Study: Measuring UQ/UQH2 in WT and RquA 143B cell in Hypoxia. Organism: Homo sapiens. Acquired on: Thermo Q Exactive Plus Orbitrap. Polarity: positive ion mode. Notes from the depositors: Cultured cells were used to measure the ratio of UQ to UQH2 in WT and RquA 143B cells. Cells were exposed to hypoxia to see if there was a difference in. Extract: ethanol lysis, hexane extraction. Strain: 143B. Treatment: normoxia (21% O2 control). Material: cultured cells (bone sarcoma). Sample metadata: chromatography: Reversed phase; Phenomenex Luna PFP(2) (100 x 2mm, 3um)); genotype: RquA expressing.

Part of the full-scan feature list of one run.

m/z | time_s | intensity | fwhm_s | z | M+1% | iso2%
828.674 | 219 | 6.8e4 | 5 | - | - | -
817.586 | 219 | 6.0e4 | 2 | - | - | -
827.672 | 219 | 4.9e4 | 2 | - | - | -
887.554 | 219 | 6.1e4 | 10 | - | - | -
858.490 | 219 | 4.4e4 | 1 | - | - | -
703.829 | 219 | 9.2e4 | 28 | - | - | -
777.545 | 219 | 8.9e4 | 1 | - | - | -
846.620 | 219 | 8.1e4 | 3 | - | - | -
803.514 | 219 | 4.7e4 | 1 | - | - | -
840.657 | 220 | 7.8e4 | 1 | - | - | -
847.616 | 220 | 5.3e4 | 1 | - | - | -
739.535 | 220 | 4.4e4 | 7 | - | - | -
827.682 | 220 | 3.9e4 | 1 | - | - | -
751.554 | 220 | 6.5e4 | 3 | - | - | -
703.370 | 220 | 6.5e4 | 17 | - | - | -
771.058 | 220 | 4.8e4 | 1 | - | - | -
744.054 | 220 | 4.0e4 | 6 | - | - | -
605.545 | 220 | 1.2e5 | 4 | - | - | -
841.702 | 220 | 6.4e4 | 5 | - | - | -
647.457 | 220 | 9.7e4 | 1 | - | - | -
723.568 | 221 | 5.9e4 | 2 | - | - | -
843.670 | 221 | 7.1e4 | 1 | - | - | -
890.665 | 221 | 4.4e4 | 1 | - | - | -
615.626 | 221 | 1.3e5 | 2 | 1 | 51 | -
750.047 | 221 | 4.1e4 | 1 | - | - | -
805.576 | 221 | 6.1e4 | 5 | - | - | -
847.623 | 222 | 4.3e4 | 1 | - | - | -
791.568 | 222 | 2.0e5 | 14 | - | - | -
840.637 | 222 | 5.9e4 | 1 | - | - | -
737.572 | 222 | 5.0e4 | 2 | - | - | -
664.532 | 222 | 4.9e4 | 2 | - | - | -
902.560 | 222 | 4.1e4 | 2 | - | - | -
804.570 | 222 | 8.6e4 | 2 | - | - | -
678.525 | 222 | 6.2e4 | 7 | - | - | -
843.687 | 222 | 6.1e4 | 2 | - | - | -
608.467 | 222 | 4.6e4 | 15 | - | - | -
751.558 | 222 | 6.9e4 | 5 | - | - | -
760.296 | 222 | 6.6e4 | 6 | - | - | -
784.286 | 222 | 4.9e4 | 1 | - | - | -
759.288 | 222 | 4.5e4 | 1 | - | - | -
777.637 | 222 | 6.3e4 | 2 | - | - | -
785.058 | 222 | 4.3e4 | 3 | - | - | -
761.036 | 222 | 4.3e4 | 4 | - | - | -
628.536 | 222 | 5.1e4 | 13 | - | - | -
777.545 | 223 | 6.0e4 | 1 | - | - | -
631.626 | 223 | 9.2e4 | 1 | - | - | -
647.450 | 223 | 5.0e4 | 1 | - | - | -
852.674 | 223 | 7.2e4 | 4 | 1 | 58 | -
890.665 | 223 | 4.2e4 | 2 | - | - | -
723.563 | 223 | 8.7e4 | 3 | - | - | -
780.052 | 223 | 4.5e4 | 3 | - | - | -
750.041 | 223 | 4.1e4 | 2 | - | - | -
874.540 | 223 | 4.1e4 | 2 | - | - | -
605.542 | 223 | 1.2e5 | 1 | - | - | -
781.045 | 223 | 4.2e4 | 1 | - | - | -
741.549 | 223 | 5.9e4 | 3 | - | - | -
772.058 | 223 | 4.9e4 | 3 | - | - | -
857.577 | 224 | 6.0e4 | 15 | - | - | -
865.642 | 224 | 5.9e4 | 3 | - | - | -
876.547 | 224 | 5.1e4 | 3 | - | - | -
737.570 | 224 | 6.5e4 | 4 | - | - | -
784.286 | 224 | 4.6e4 | 2 | - | - | -
676.485 | 224 | 6.8e4 | 1 | - | - | -
826.678 | 224 | 9.9e4 | 2 | - | - | -
828.685 | 224 | 7.4e4 | 3 | - | - | -
826.656 | 224 | 7.9e4 | 2 | - | - | -
684.567 | 224 | 5.7e4 | 4 | - | - | -
764.063 | 224 | 4.1e4 | 7 | - | - | -
605.543 | 224 | 1.3e5 | 14 | - | - | -
856.579 | 224 | 9.1e4 | 27 | - | - | -
804.568 | 224 | 9.0e4 | 2 | - | - | -
843.689 | 224 | 6.5e4 | 1 | - | - | -
713.509 | 224 | 4.5e4 | 1 | - | - | -
765.546 | 224 | 4.4e4 | 1 | - | - | -
723.564 | 225 | 9.7e4 | 3 | - | - | -
779.051 | 225 | 4.4e4 | 3 | - | - | -
604.536 | 225 | 5.7e4 | 6 | - | - | -
890.666 | 225 | 4.8e4 | 1 | - | - | -
758.203 | 225 | 4.8e4 | 1 | - | - | -
713.503 | 225 | 5.2e4 | 5 | - | - | -
852.683 | 226 | 7.2e4 | 3 | - | - | -
801.662 | 226 | 1.2e5 | 5 | - | - | -
828.683 | 226 | 6.9e4 | 1 | - | - | -
664.533 | 226 | 5.0e4 | 3 | - | - | -
683.566 | 226 | 1.9e5 | 6 | - | - | -
712.497 | 226 | 1.1e5 | 10 | - | - | -
827.677 | 226 | 5.2e4 | 3 | - | - | -
773.050 | 226 | 4.1e4 | 3 | - | - | -
610.590 | 226 | 8.0e4 | 2 | - | - | -
616.635 | 226 | 5.5e4 | 2 | - | - | -
779.052 | 226 | 4.4e4 | 1 | - | - | -
847.630 | 226 | 3.9e4 | 1 | - | - | -
890.677 | 226 | 4.1e4 | 1 | - | - | -
676.491 | 227 | 7.6e4 | 6 | - | - | -
858.606 | 227 | 4.1e4 | 1 | - | - | -
664.447 | 227 | 1.4e5 | 3 | - | - | -
647.456 | 227 | 1.2e5 | 2 | 1 | 49 | -
680.482 | 227 | 5.7e4 | 2 | 1 | 56 | -
861.622 | 227 | 4.9e4 | 2 | - | - | -
847.617 | 227 | 4.1e4 | 1 | - | - | -
856.580 | 228 | 9.5e4 | 8 | - | - | -
723.575 | 228 | 7.2e4 | 5 | - | - | -
843.698 | 228 | 6.9e4 | 2 | - | - | -
777.657 | 228 | 6.3e4 | 1 | - | - | -
665.454 | 228 | 4.2e4 | 2 | - | - | -
843.669 | 228 | 8.7e4 | 2 | - | - | -
604.538 | 228 | 4.7e4 | 1 | - | - | -
777.635 | 228 | 7.5e4 | 5 | - | - | -
732.825 | 228 | 5.1e4 | 4 | - | - | -
861.622 | 228 | 5.3e4 | 1 | - | - | -
713.504 | 228 | 4.6e4 | 6 | - | - | -
739.539 | 229 | 4.5e4 | 4 | - | - | -
828.674 | 229 | 6.6e4 | 3 | - | - | -
829.690 | 229 | 6.3e4 | 11 | - | - | -
606.545 | 229 | 5.8e4 | 1 | - | - | -
890.664 | 229 | 5.0e4 | 4 | - | - | -
737.571 | 229 | 5.3e4 | 4 | - | - | -
714.536 | 229 | 1.3e5 | 15 | - | - | -
852.687 | 229 | 7.5e4 | 3 | - | - | -
801.655 | 229 | 1.3e5 | 3 | - | - | -
741.555 | 229 | 6.0e4 | 10 | - | - | -
715.543 | 230 | 6.0e4 | 8 | - | - | -
858.600 | 230 | 4.2e4 | 2 | - | - | -
852.678 | 230 | 9.8e4 | 2 | 1 | 42 | -
861.628 | 230 | 9.6e4 | 2 | - | - | -
805.581 | 230 | 7.3e4 | 9 | - | - | -
738.535 | 230 | 9.0e4 | 19 | - | - | -
703.320 | 230 | 5.8e4 | 1 | - | - | -
843.687 | 230 | 7.6e4 | 1 | - | - | -
759.289 | 230 | 4.0e4 | 1 | - | - | -
604.537 | 230 | 4.8e4 | 3 | - | - | -
645.548 | 230 | 4.4e4 | 6 | - | - | -
827.674 | 231 | 6.2e4 | 5 | - | - | -
846.607 | 231 | 7.9e4 | 1 | - | - | -
888.650 | 231 | 5.2e4 | 2 | - | - | -
777.654 | 231 | 1.0e5 | 4 | - | - | -
604.531 | 232 | 5.7e4 | 10 | - | - | -
677.493 | 232 | 3.9e4 | 1 | - | - | -
751.561 | 232 | 7.2e4 | 6 | - | - | -
604.608 | 232 | 6.6e4 | 7 | - | - | -
847.620 | 232 | 5.5e4 | 4 | - | - | -
765.605 | 232 | 4.2e4 | 4 | - | - | -
689.494 | 233 | 6.2e4 | 3 | - | - | -
664.539 | 233 | 4.5e4 | 2 | - | - | -
732.284 | 233 | 6.1e4 | 3 | - | - | -
676.488 | 233 | 9.8e4 | 5 | - | - | -
732.825 | 233 | 5.8e4 | 1 | - | - | -
738.523 | 233 | 7.3e4 | 1 | - | - | -
843.677 | 233 | 9.8e4 | 1 | - | - | -
847.627 | 233 | 6.3e4 | 1 | - | - | -
757.571 | 234 | 7.9e4 | 12 | - | - | -
726.553 | 234 | 7.5e4 | 3 | - | - | -
834.766 | 234 | 4.4e4 | 2 | - | - | -
739.523 | 234 | 5.4e4 | 2 | - | - | -
791.582 | 234 | 1.6e5 | 2 | - | - | -
688.494 | 234 | 1.5e5 | 11 | - | - | -
676.494 | 234 | 9.5e4 | 9 | - | - | -
847.619 | 234 | 5.3e4 | 1 | - | - | -
765.607 | 234 | 5.1e4 | 3 | - | - | -
781.578 | 234 | 1.8e5 | 4 | - | - | -
841.696 | 234 | 6.9e4 | 1 | - | - | -
606.551 | 234 | 5.1e4 | 1 | - | - | -
892.678 | 235 | 8.7e4 | 6 | - | - | -
841.701 | 235 | 8.2e4 | 1 | - | - | -
760.297 | 235 | 7.4e4 | 5 | - | - | -
889.676 | 235 | 5.2e4 | 2 | - | - | -
724.531 | 235 | 5.1e4 | 3 | - | - | -
871.688 | 235 | 4.7e4 | 2 | - | - | -
677.496 | 235 | 4.1e4 | 1 | - | - | -
849.656 | 235 | 9.2e4 | 7 | - | - | -
628.614 | 235 | 7.6e4 | 5 | - | - | -
664.533 | 236 | 5.4e4 | 2 | - | - | -
604.614 | 236 | 5.2e4 | 2 | - | - | -
791.595 | 236 | 1.6e5 | 2 | - | - | -
601.519 | 236 | 5.3e4 | 3 | - | - | -
758.346 | 236 | 7.3e4 | 3 | - | - | -
889.664 | 236 | 5.3e4 | 1 | - | - | -
689.483 | 236 | 5.1e4 | 1 | - | - | -
791.579 | 236 | 1.6e5 | 2 | - | - | -
784.886 | 236 | 7.9e4 | 1 | - | - | -
719.711 | 236 | 4.4e4 | 2 | - | - | -
847.627 | 237 | 7.3e4 | 6 | - | - | -
751.561 | 237 | 6.3e4 | 6 | - | - | -
733.418 | 237 | 4.6e4 | 1 | - | - | -
640.638 | 237 | 4.4e4 | 2 | - | - | -
724.535 | 237 | 4.1e4 | 1 | - | - | -
918.690 | 237 | 4.2e4 | 1 | - | - | -
605.550 | 237 | 9.4e4 | 1 | - | - | -
750.631 | 237 | 1.7e5 | 2 | - | - | -
777.651 | 237 | 1.3e5 | 7 | - | - | -
839.640 | 238 | 1.4e5 | 18 | - | - | -
760.299 | 238 | 7.7e4 | 7 | - | - | -
695.565 | 238 | 1.3e5 | 12 | - | - | -
853.676 | 238 | 9.1e4 | 10 | - | - | -
791.595 | 238 | 1.4e5 | 0 | - | - | -
829.687 | 238 | 1.0e5 | 13 | - | - | -
844.684 | 238 | 8.4e4 | 2 | - | - | -
841.698 | 239 | 8.2e4 | 3 | - | - | -
839.631 | 239 | 1.4e5 | 1 | - | - | -
828.676 | 239 | 1.6e5 | 15 | - | - | -
784.286 | 239 | 9.5e4 | 17 | - | - | -
791.595 | 239 | 1.7e5 | 1 | - | - | -
865.649 | 239 | 1.3e5 | 14 | - | - | -
868.677 | 239 | 1.4e5 | 7 | - | - | -
854.688 | 239 | 4.7e4 | 1 | - | - | -
781.590 | 239 | 1.7e5 | 9 | - | - | -
765.609 | 239 | 6.0e4 | 4 | - | - | -
892.681 | 240 | 1.2e5 | 7 | - | - | -
867.662 | 240 | 1.3e5 | 14 | - | - | -
723.590 | 240 | 9.9e4 | 12 | - | - | -
737.581 | 240 | 7.9e4 | 11 | - | - | -
918.691 | 240 | 4.2e4 | 1 | - | - | -
846.613 | 240 | 1.3e5 | 6 | - | - | -
601.520 | 240 | 5.7e4 | 2 | - | - | -
606.629 | 240 | 4.0e4 | 1 | - | - | -
604.607 | 240 | 1.3e5 | 3 | - | - | -
608.576 | 240 | 9.6e4 | 1 | - | - | -
827.671 | 240 | 9.5e4 | 14 | - | - | -
872.700 | 240 | 4.1e4 | 1 | - | - | -
750.630 | 240 | 1.8e5 | 1 | - | - | -
841.717 | 240 | 1.0e5 | 2 | - | - | -
894.687 | 240 | 8.4e4 | 10 | - | - | -
868.678 | 241 | 1.2e5 | 6 | - | - | -
758.282 | 241 | 6.2e4 | 1 | - | - | -
680.482 | 241 | 4.7e4 | 1 | - | - | -
697.499 | 241 | 4.2e4 | 2 | - | - | -
655.567 | 241 | 8.6e4 | 11 | - | - | -
830.672 | 241 | 6.9e4 | 7 | - | - | -
784.886 | 241 | 6.9e4 | 1 | - | - | -
918.690 | 241 | 4.5e4 | 3 | - | - | -
714.511 | 241 | 1.7e5 | 8 | 1 | 54 | -
700.573 | 241 | 8.6e4 | 3 | - | - | -
841.691 | 241 | 8.3e4 | 1 | - | - | -
893.679 | 241 | 8.0e4 | 12 | - | - | -
888.658 | 241 | 9.8e4 | 11 | - | - | -
696.495 | 241 | 8.1e4 | 4 | - | - | -
750.630 | 241 | 1.9e5 | 1 | - | - | -
740.545 | 241 | 1.1e5 | 3 | - | - | -
870.684 | 241 | 8.5e4 | 12 | - | - | -
854.686 | 241 | 5.5e4 | 2 | - | - | -
764.611 | 241 | 1.5e5 | 3 | - | - | -
890.676 | 241 | 9.5e4 | 17 | - | - | -
678.515 | 241 | 7.1e4 | 5 | - | - | -
944.705 | 241 | 4.9e4 | 2 | - | - | -
607.554 | 241 | 4.7e4 | 5 | - | - | -
843.659 | 242 | 1.8e5 | 10 | 1 | 59 | -
805.589 | 242 | 1.8e5 | 11 | - | - | -
831.672 | 242 | 6.2e4 | 7 | - | - | -
791.629 | 242 | 1.7e5 | 2 | - | - | -
777.651 | 242 | 1.5e5 | 4 | - | - | -
601.612 | 242 | 7.4e4 | 4 | - | - | -
724.531 | 242 | 5.4e4 | 7 | - | - | -
677.498 | 242 | 5.7e4 | 2 | - | - | -
642.656 | 242 | 1.4e5 | 2 | - | - | -
600.609 | 242 | 1.2e5 | 4 | - | - | -
869.679 | 242 | 1.0e5 | 11 | - | - | -
602.596 | 242 | 8.4e4 | 4 | - | - | -
891.695 | 242 | 5.6e4 | 3 | - | - | -
609.582 | 242 | 5.4e4 | 1 | - | - | -
638.623 | 242 | 4.9e4 | 3 | - | - | -
834.766 | 242 | 4.5e4 | 1 | - | - | -
640.638 | 242 | 1.4e5 | 3 | 1 | 51 | -
895.688 | 242 | 7.6e4 | 5 | - | - | -
920.705 | 242 | 5.9e4 | 7 | - | - | -
618.624 | 242 | 5.1e4 | 4 | - | - | -
847.634 | 242 | 8.0e4 | 4 | - | - | -
664.530 | 242 | 4.4e4 | 2 | - | - | -
826.669 | 242 | 1.9e5 | 17 | - | - | -
840.655 | 242 | 1.7e5 | 14 | - | - | -
741.557 | 242 | 5.8e4 | 5 | - | - | -
678.513 | 242 | 5.7e4 | 4 | - | - | -
872.694 | 242 | 5.2e4 | 4 | - | - | -
877.699 | 242 | 5.0e4 | 2 | - | - | -
892.685 | 243 | 1.3e5 | 6 | - | - | -
617.638 | 243 | 1.1e5 | 2 | - | - | -
606.539 | 243 | 1.1e5 | 1 | - | - | -
629.623 | 243 | 1.1e5 | 5 | - | - | -
891.683 | 243 | 6.3e4 | 2 | - | - | -
643.654 | 243 | 6.2e4 | 3 | - | - | -
878.692 | 243 | 6.1e4 | 11 | - | - | -
876.671 | 243 | 5.9e4 | 4 | - | - | -
849.662 | 243 | 1.2e5 | 12 | - | - | -
889.676 | 243 | 9.5e4 | 5 | - | - | -
627.625 | 243 | 6.0e4 | 3 | - | - | -
740.530 | 243 | 9.6e4 | 2 | - | - | -
841.677 | 243 | 7.4e4 | 1 | - | - | -
760.299 | 243 | 5.4e4 | 1 | - | - | -
920.704 | 243 | 5.3e4 | 5 | - | - | -
844.659 | 243 | 8.8e4 | 1 | - | - | -
873.700 | 243 | 4.3e4 | 4 | - | - | -
603.535 | 243 | 7.6e4 | 3 | - | - | -
791.620 | 244 | 1.2e5 | 1 | - | - | -
626.629 | 244 | 9.7e4 | 1 | - | - | -
846.627 | 244 | 9.6e4 | 4 | - | - | -
629.632 | 244 | 7.3e4 | 1 | - | - | -
877.692 | 244 | 4.6e4 | 5 | - | - | -
606.554 | 244 | 1.2e5 | 4 | - | - | -
750.636 | 244 | 1.2e5 | 1 | - | - | -
847.637 | 244 | 4.6e4 | 2 | - | - | -
718.311 | 244 | 4.5e4 | 1 | - | - | -
908.627 | 244 | 1.3e5 | 2 | 1 | 49 | 38
871.690 | 244 | 1.1e5 | 8 | - | - | -
844.664 | 244 | 9.7e4 | 5 | - | - | -
764.518 | 244 | 1.7e5 | 3 | - | - | -
896.691 | 245 | 4.6e4 | 3 | - | - | -
831.677 | 245 | 5.8e4 | 1 | - | - | -
916.728 | 245 | 4.9e4 | 3 | - | - | -
841.671 | 245 | 5.0e4 | 2 | - | - | -
718.837 | 245 | 4.4e4 | 3 | - | - | -
845.673 | 245 | 1.0e5 | 10 | - | - | -
606.555 | 245 | 1.2e5 | 3 | - | - | -
760.871 | 245 | 5.5e4 | 6 | - | - | -
888.655 | 245 | 7.0e4 | 2 | - | - | -
777.636 | 245 | 6.9e4 | 1 | - | - | -
847.654 | 246 | 5.0e4 | 1 | - | - | -
629.629 | 246 | 8.2e4 | 1 | - | - | -
868.666 | 246 | 8.7e4 | 3 | - | - | -
887.682 | 247 | 5.5e4 | 8 | - | - | -
648.385 | 247 | 7.1e4 | 1 | 1 | 39 | -
847.682 | 247 | 4.6e4 | 1 | - | - | -
791.631 | 247 | 9.2e4 | 4 | - | - | -
865.660 | 247 | 7.9e4 | 4 | - | - | -
876.669 | 247 | 4.2e4 | 2 | - | - | -
765.518 | 247 | 1.4e5 | 9 | - | - | -
894.674 | 247 | 6.4e4 | 1 | - | - | -
891.707 | 248 | 4.8e4 | 6 | - | - | -
968.672 | 248 | 4.4e4 | 1 | - | - | -
750.627 | 249 | 5.6e4 | 1 | - | - | -
710.596 | 249 | 6.5e4 | 2 | 1 | 48 | -
882.624 | 249 | 4.0e4 | 2 | 1 | 52 | -
962.655 | 249 | 1.7e5 | 1 | 1 | 67 | 24
728.607 | 249 | 1.7e5 | 1 | 1 | 53 | -
945.618 | 249 | 1.1e5 | 1 | 1 | 63 | -
870.541 | 249 | 1.1e5 | 1 | 1 | 53 | 17
816.686 | 250 | 1.4e5 | 1 | - | - | -
605.551 | 250 | 1.1e5 | 2 | - | - | -
894.656 | 250 | 1.0e5 | 3 | - | - | -
846.622 | 250 | 4.1e4 | 1 | - | - | -
606.620 | 250 | 5.5e4 | 4 | - | - | -
750.615 | 250 | 5.5e4 | 4 | - | - | -
803.525 | 250 | 7.9e4 | 1 | - | - | -
944.698 | 250 | 6.8e4 | 3 | 1 | 66 | -
920.679 | 250 | 5.3e4 | 2 | 1 | 48 | -
678.559 | 250 | 1.0e5 | 1 | 1 | 42 | -
970.708 | 251 | 1.6e5 | 2 | 1 | 60 | -
629.641 | 251 | 7.5e4 | 1 | - | - | -
605.619 | 251 | 4.0e4 | 3 | - | - | -
817.642 | 251 | 7.1e4 | 11 | - | - | -
910.644 | 251 | 1.9e5 | 2 | 1 | 60 | 22
602.593 | 252 | 9.6e4 | 12 | - | - | -
606.632 | 252 | 7.0e4 | 1 | - | - | -
915.597 | 252 | 6.0e4 | 2 | 1 | 43 | -
631.364 | 252 | 6.3e4 | 2 | - | - | -
816.648 | 252 | 9.5e4 | 10 | - | - | -
752.574 | 252 | 8.8e4 | 1 | 1 | 44 | -
605.608 | 252 | 6.5e4 | 5 | - | - | -
661.504 | 252 | 4.4e4 | 1 | - | - | -
648.481 | 252 | 4.1e4 | 4 | 1 | 35 | -
678.498 | 252 | 5.1e4 | 4 | - | - | -
849.678 | 252 | 5.6e4 | 6 | - | - | -
861.644 | 253 | 1.1e5 | 14 | - | - | -
788.900 | 253 | 3.9e4 | 19 | - | - | -
891.710 | 253 | 4.1e4 | 14 | - | - | -
941.612 | 253 | 1.4e5 | 2 | 1 | 54 | 25
856.523 | 253 | 3.9e4 | 2 | - | - | -
660.421 | 253 | 1.4e5 | 2 | 1 | 37 | -
846.667 | 253 | 4.0e4 | 3 | - | - | -
660.668 | 253 | 5.2e4 | 11 | - | - | -
632.985 | 254 | 8.2e4 | 8 | - | - | -
950.635 | 254 | 5.0e4 | 1 | 1 | 62 | -
939.590 | 254 | 1.3e5 | 1 | 1 | 54 | -
962.674 | 254 | 8.8e4 | 2 | 1 | 52 | 27
618.621 | 254 | 4.8e4 | 19 | - | - | -
629.622 | 254 | 1.0e5 | 3 | - | - | -
677.500 | 254 | 4.0e4 | 5 | - | - | -
722.594 | 254 | 1.0e5 | 4 | 1 | 19 | -
702.545 | 254 | 3.9e4 | 5 | - | - | -
725.517 | 254 | 1.8e5 | 2 | 1 | 47 | 14
603.455 | 255 | 7.5e4 | 7 | - | - | -
623.384 | 255 | 5.6e4 | 1 | 1 | 33 | -
901.621 | 255 | 1.8e5 | 2 | 1 | 47 | 17
664.548 | 255 | 4.1e4 | 1 | - | - | -
756.554 | 255 | 6.7e4 | 5 | 1 | 47 | -
927.634 | 256 | 7.7e4 | 2 | 1 | 54 | 24
662.510 | 256 | 6.1e4 | 6 | - | - | -
791.584 | 256 | 4.4e4 | 1 | - | - | -
922.680 | 256 | 1.1e5 | 2 | 1 | 54 | -
804.579 | 256 | 7.8e4 | 2 | 1 | 50 | -
727.429 | 256 | 7.1e4 | 2 | - | - | -
605.621 | 256 | 6.0e4 | 2 | - | - | -
962.634 | 257 | 1.2e5 | 2 | 1 | 52 | 22
607.490 | 257 | 9.9e4 | 2 | 1 | 44 | -
627.535 | 257 | 7.4e4 | 1 | - | - | -
603.539 | 257 | 5.0e4 | 2 | - | - | -
791.590 | 257 | 4.5e4 | 2 | - | - | -
786.481 | 257 | 1.6e5 | 1 | 1 | 56 | 26
602.534 | 257 | 7.1e4 | 1 | - | - | -
663.449 | 257 | 6.3e4 | 13 | - | - | -
790.611 | 257 | 1.2e5 | 2 | - | - | -
691.028 | 257 | 1.0e5 | 7 | - | - | -
